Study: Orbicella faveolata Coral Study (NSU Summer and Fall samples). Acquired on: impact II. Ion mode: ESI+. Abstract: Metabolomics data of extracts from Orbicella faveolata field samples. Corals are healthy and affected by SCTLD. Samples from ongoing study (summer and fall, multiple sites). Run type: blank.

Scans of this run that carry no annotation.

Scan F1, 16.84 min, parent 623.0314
strong (>30%): 184.073 393.972 540.006
medium (5-30%): 455.987

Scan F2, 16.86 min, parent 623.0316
strong (>30%): 184.073 393.970 540.007
medium (5-30%): 331.953 413.975

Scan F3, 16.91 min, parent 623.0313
strong (>30%): 184.073 393.971 540.006
medium (5-30%): 289.945 331.954

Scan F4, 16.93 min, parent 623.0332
strong (>30%): 184.074 393.969 540.007
medium (5-30%): 331.955 455.990

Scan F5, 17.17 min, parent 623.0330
strong (>30%): 184.073 393.971 540.007
medium (5-30%): 331.954

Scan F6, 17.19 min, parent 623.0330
strong (>30%): 184.074 393.972 540.006
medium (5-30%): 331.956

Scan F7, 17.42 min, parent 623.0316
strong (>30%): 184.073 393.971 540.007
medium (5-30%): 455.987

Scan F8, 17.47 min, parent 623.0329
strong (>30%): 184.074 540.006
medium (5-30%): 289.943 331.953 393.970

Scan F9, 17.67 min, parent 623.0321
strong (>30%): 184.074 540.006 623.032
medium (5-30%): 331.954 393.970 455.989

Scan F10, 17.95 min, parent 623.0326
strong (>30%): 184.074 540.005 623.030
medium (5-30%): 331.955 393.970

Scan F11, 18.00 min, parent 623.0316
strong (>30%): 184.074 540.006 623.031
medium (5-30%): 331.953 393.970

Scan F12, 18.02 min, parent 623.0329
strong (>30%): 184.073 540.007 623.032
medium (5-30%): 125.000 331.955 393.970

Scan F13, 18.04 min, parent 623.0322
strong (>30%): 184.074 623.032
medium (5-30%): 331.954 393.971 540.007

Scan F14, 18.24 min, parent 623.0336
strong (>30%): 184.073 540.006 623.031
medium (5-30%): 393.972

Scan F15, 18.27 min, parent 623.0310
strong (>30%): 184.073 540.007 623.030
medium (5-30%): 86.097 393.971 455.990

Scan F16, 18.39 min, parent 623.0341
strong (>30%): 184.074 623.032
medium (5-30%): 393.970 455.988 540.007

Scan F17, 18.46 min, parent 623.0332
strong (>30%): 184.074 623.032
medium (5-30%): 124.999 393.971 475.993 540.007

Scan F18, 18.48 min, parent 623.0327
strong (>30%): 184.074 623.030
medium (5-30%): 86.096 331.953 393.971 455.988 540.008

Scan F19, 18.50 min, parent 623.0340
strong (>30%): 184.073
medium (5-30%): 86.096 393.970 540.008 623.031

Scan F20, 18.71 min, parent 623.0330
strong (>30%): 184.073 623.030
medium (5-30%): 86.096 331.954 393.971 540.007

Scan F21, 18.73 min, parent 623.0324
strong (>30%): 184.074 623.030
medium (5-30%): 393.969 540.006

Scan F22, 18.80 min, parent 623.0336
strong (>30%): 184.073 623.031
medium (5-30%): 86.096 393.971 540.006

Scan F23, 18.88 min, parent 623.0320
strong (>30%): 184.074 623.031
medium (5-30%): 86.097 393.971 540.007

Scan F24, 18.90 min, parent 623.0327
strong (>30%): 184.073 540.007 623.031
medium (5-30%): 86.097 331.955 393.972 475.994

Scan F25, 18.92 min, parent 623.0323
strong (>30%): 184.073 623.031
medium (5-30%): 331.954 393.972 455.987 540.008

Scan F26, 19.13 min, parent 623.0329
strong (>30%): 184.073 540.006 623.029
medium (5-30%): 289.943 331.954 393.970 455.988

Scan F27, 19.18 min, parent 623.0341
strong (>30%): 184.074 540.005 623.032
medium (5-30%): 86.096 331.953 393.970

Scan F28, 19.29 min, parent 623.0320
strong (>30%): 184.073 540.005 623.029
medium (5-30%): 331.953 393.970

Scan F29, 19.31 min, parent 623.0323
strong (>30%): 184.074 540.006 623.031
medium (5-30%): 331.953 393.970 455.989

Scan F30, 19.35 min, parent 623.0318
strong (>30%): 184.074 540.005 623.030
medium (5-30%): 393.971

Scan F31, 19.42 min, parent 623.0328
strong (>30%): 184.074 540.006 623.030
medium (5-30%): 393.970

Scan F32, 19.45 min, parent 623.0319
strong (>30%): 184.074 540.007 623.032
medium (5-30%): 289.944 331.955 393.974

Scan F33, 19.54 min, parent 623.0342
strong (>30%): 184.073 540.006 623.032
medium (5-30%): 86.096 393.970

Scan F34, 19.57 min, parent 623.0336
strong (>30%): 184.074 540.005 623.031
medium (5-30%): 86.097 331.952 393.972

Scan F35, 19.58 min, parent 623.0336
strong (>30%): 184.073 540.006 623.029
medium (5-30%): 331.956 393.973 455.988

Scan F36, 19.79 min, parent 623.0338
strong (>30%): 184.073 540.007
medium (5-30%): 331.953 393.969 455.988

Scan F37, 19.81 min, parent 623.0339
strong (>30%): 184.073 540.008 623.033
medium (5-30%): 393.975

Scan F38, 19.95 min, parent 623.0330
strong (>30%): 184.074 540.006 623.032
medium (5-30%): 289.943 331.953 393.972 455.988

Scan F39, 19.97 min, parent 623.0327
strong (>30%): 184.074 540.007 623.033
medium (5-30%): 331.952 393.972 455.987

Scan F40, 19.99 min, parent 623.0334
strong (>30%): 184.074 540.007 623.031
medium (5-30%): 331.954 393.971 455.988

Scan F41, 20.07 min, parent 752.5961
strong (>30%): 168.079 184.074
medium (5-30%): 752.594
weak (<5%): 86.097

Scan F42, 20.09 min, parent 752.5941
strong (>30%): 168.079 184.074
medium (5-30%): 752.592
weak (<5%): 86.097

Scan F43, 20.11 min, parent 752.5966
strong (>30%): 168.079 184.074
medium (5-30%): 752.593
weak (<5%): 86.097

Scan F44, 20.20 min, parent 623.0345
strong (>30%): 184.074 393.970 540.007 623.032
medium (5-30%): 331.956

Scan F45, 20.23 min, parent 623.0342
strong (>30%): 184.074 393.970 540.007
medium (5-30%): 289.943 331.953

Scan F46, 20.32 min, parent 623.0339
strong (>30%): 184.074 331.953 393.971 540.007

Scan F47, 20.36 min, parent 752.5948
strong (>30%): 168.078 184.074
medium (5-30%): 752.593
weak (<5%): 86.097

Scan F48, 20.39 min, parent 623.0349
strong (>30%): 184.074 393.971 623.031
medium (5-30%): 455.988

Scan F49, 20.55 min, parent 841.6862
strong (>30%): 184.074
medium (5-30%): 291.193 841.686
weak (<5%): 86.097

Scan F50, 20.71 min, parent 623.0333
strong (>30%): 184.073 393.970 540.007

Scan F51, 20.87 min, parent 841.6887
strong (>30%): 184.074 841.687
medium (5-30%): 291.193
weak (<5%): 86.096

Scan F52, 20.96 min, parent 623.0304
strong (>30%): 184.074 393.970 455.988 540.005

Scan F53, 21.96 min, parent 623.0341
strong (>30%): 184.074 393.972 455.987 540.007

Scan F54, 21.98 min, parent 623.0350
strong (>30%): 184.074 393.972 540.008

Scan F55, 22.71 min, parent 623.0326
strong (>30%): 184.074 331.955 393.969 475.995 540.005 623.030

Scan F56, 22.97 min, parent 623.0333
strong (>30%): 310.348 393.971 540.004 623.031
medium (5-30%): 455.985

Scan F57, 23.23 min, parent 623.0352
strong (>30%): 184.075 393.971 540.007 623.032

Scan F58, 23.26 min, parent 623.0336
strong (>30%): 184.074 310.348 393.969 540.007 623.031

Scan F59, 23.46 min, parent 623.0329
strong (>30%): 184.074 310.346 393.972 540.007 623.031

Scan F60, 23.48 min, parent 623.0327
strong (>30%): 184.074 393.972 455.990 540.007 623.030

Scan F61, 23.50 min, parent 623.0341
strong (>30%): 184.074 393.973 540.008 623.032
medium (5-30%): 415.974

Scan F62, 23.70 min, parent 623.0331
strong (>30%): 184.074 393.971 455.989 540.006
medium (5-30%): 331.955

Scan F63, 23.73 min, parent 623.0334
strong (>30%): 184.073 393.971 455.987 540.006
medium (5-30%): 331.953
